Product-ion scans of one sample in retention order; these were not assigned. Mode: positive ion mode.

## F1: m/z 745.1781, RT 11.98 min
380.246:5 409.267:7 438.288:9 447.292:6 467.308:9 496.330:7 505.332:5 679.458:5 737.500:6 745.178:100

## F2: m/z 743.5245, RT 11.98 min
409.268:73 438.288:91 447.292:82 467.310:100 496.330:82 505.333:68 525.349:68 554.372:64 621.415:63 737.501:89

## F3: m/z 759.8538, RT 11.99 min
409.267:3 431.280:4 438.288:4 447.294:3 460.300:6 467.308:4 489.323:4 496.330:4 518.341:3 759.854:100

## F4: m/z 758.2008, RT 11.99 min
117.095:100 409.268:65 431.280:82 438.290:73 460.300:75 467.311:88 496.328:72 679.458:67 723.482:65 737.498:72

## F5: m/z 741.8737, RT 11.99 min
380.246:63 409.268:73 438.288:85 447.292:70 467.308:100 496.329:76 525.349:69 554.371:52 679.457:68 737.501:75

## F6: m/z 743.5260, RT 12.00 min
409.267:77 438.289:87 447.293:73 467.309:100 496.331:78 505.334:64 525.351:65 621.418:58 679.458:75 737.499:74

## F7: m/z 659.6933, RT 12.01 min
439.281:4 511.835:4 526.339:6 533.347:5 591.398:5 627.422:5 656.191:12 656.440:9 656.691:5 659.692:100

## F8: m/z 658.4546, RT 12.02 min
447.292:24 496.332:24 504.329:24 526.346:29 540.353:28 562.370:24 655.939:69 656.191:100 656.444:77 656.685:41

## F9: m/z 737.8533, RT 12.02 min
117.095:75 380.248:67 409.268:75 438.288:89 447.293:100 467.310:90 496.331:87 505.333:78 621.417:65 679.457:65

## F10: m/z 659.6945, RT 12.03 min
395.255:5 424.275:5 439.279:5 475.310:4 482.315:5 496.332:6 540.358:5 656.187:7 656.441:10 659.695:100

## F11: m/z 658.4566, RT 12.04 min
453.297:39 468.302:27 482.316:28 540.354:27 562.374:27 655.940:65 656.194:100 656.442:54 656.691:54 656.946:27

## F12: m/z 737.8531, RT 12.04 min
117.095:71 409.269:61 438.290:89 447.294:80 467.311:100 496.332:66 505.337:66 563.376:70 621.419:64 679.461:80

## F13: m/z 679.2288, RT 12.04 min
409.270:30 438.291:36 447.287:28 496.329:31 525.350:41 554.369:27 659.444:36 659.694:69 659.946:83 677.406:100

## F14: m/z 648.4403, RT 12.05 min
489.321:8 511.336:7 633.930:7 644.932:22 645.184:36 645.433:33 645.689:20 645.940:8 646.436:9 648.439:100

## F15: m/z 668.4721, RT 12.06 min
226.954:100 438.289:53 453.294:72 467.313:62 563.366:61 665.950:57 666.207:98 666.456:69 666.708:60 666.945:60

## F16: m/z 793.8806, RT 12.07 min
117.095:6 482.310:5 496.331:5 525.348:5 737.498:5 744.842:13 745.183:18 745.514:8 745.854:5 793.878:100

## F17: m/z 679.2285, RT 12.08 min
409.266:32 467.307:35 496.331:35 525.348:32 554.874:31 659.445:40 659.692:68 659.943:78 660.195:36 677.409:100

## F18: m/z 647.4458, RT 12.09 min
402.262:19 446.289:21 460.301:25 467.313:24 482.310:20 525.358:28 644.935:54 645.183:100 645.434:84 645.681:36

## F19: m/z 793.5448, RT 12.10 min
409.271:8 424.275:8 453.295:9 467.310:8 482.315:8 540.359:8 744.848:15 745.178:15 745.518:10 793.543:100

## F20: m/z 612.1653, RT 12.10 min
402.818:4 417.264:3 431.277:5 438.287:4 446.290:3 447.297:4 452.802:4 562.366:4 591.380:4 612.160:100

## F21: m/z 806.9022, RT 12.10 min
99.085:72 117.095:89 157.128:86 175.136:100 417.269:70 467.309:81 504.329:98 533.351:86 621.415:77 679.461:69

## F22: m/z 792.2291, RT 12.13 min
117.096:94 157.127:55 175.137:70 409.270:61 424.274:64 482.316:58 496.334:60 744.848:100 745.183:83 745.519:65

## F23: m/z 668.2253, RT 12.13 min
117.096:78 226.955:83 380.250:84 438.290:74 496.332:78 525.349:77 648.691:80 648.938:100 665.443:65 666.207:67

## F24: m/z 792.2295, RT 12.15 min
117.096:91 175.138:94 424.275:80 438.292:65 453.294:81 467.312:66 496.330:78 679.460:68 744.852:64 745.183:100

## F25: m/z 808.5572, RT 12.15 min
99.086:4 117.097:5 157.128:5 417.267:4 446.289:5 447.292:5 467.311:5 475.309:6 504.330:5 808.558:100

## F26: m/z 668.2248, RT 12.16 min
226.956:82 349.190:69 409.269:68 447.292:69 467.309:100 621.415:80 648.689:81 648.944:76 666.212:69 666.463:90

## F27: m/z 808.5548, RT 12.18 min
99.086:4 117.096:4 175.137:4 417.268:4 438.290:6 446.288:4 467.310:5 475.807:4 562.373:4 808.558:100

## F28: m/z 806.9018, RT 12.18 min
117.096:100 175.137:92 186.129:69 438.290:63 447.290:58 467.318:67 475.306:83 679.469:54 737.507:64 795.546:61

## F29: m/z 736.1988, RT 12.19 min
117.096:86 175.135:58 389.252:63 409.270:65 438.292:100 447.293:80 467.313:71 496.330:68 505.334:58 525.355:50

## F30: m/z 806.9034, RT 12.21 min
99.085:84 117.095:84 175.138:100 389.256:68 417.269:68 447.294:81 475.310:90 504.325:81 525.355:89 737.501:74

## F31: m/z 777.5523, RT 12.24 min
175.137:31 389.256:27 447.294:34 460.308:27 745.522:30 759.527:32 759.854:65 760.190:34 774.197:95 774.540:100

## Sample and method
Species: Mus musculus
Instrument: impact
Study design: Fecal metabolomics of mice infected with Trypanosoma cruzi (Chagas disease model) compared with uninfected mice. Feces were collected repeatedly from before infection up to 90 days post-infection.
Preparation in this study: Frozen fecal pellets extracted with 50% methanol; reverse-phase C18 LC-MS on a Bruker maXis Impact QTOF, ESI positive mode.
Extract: 50% methanol
Treatment: uninfected control
Method: LC-MS C18 positive ESI, maXis Impact
Infection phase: post
Time: day 3 post-infection
Material: feces
Health: healthy
Latitude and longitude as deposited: 32.84 N, 117.26 W
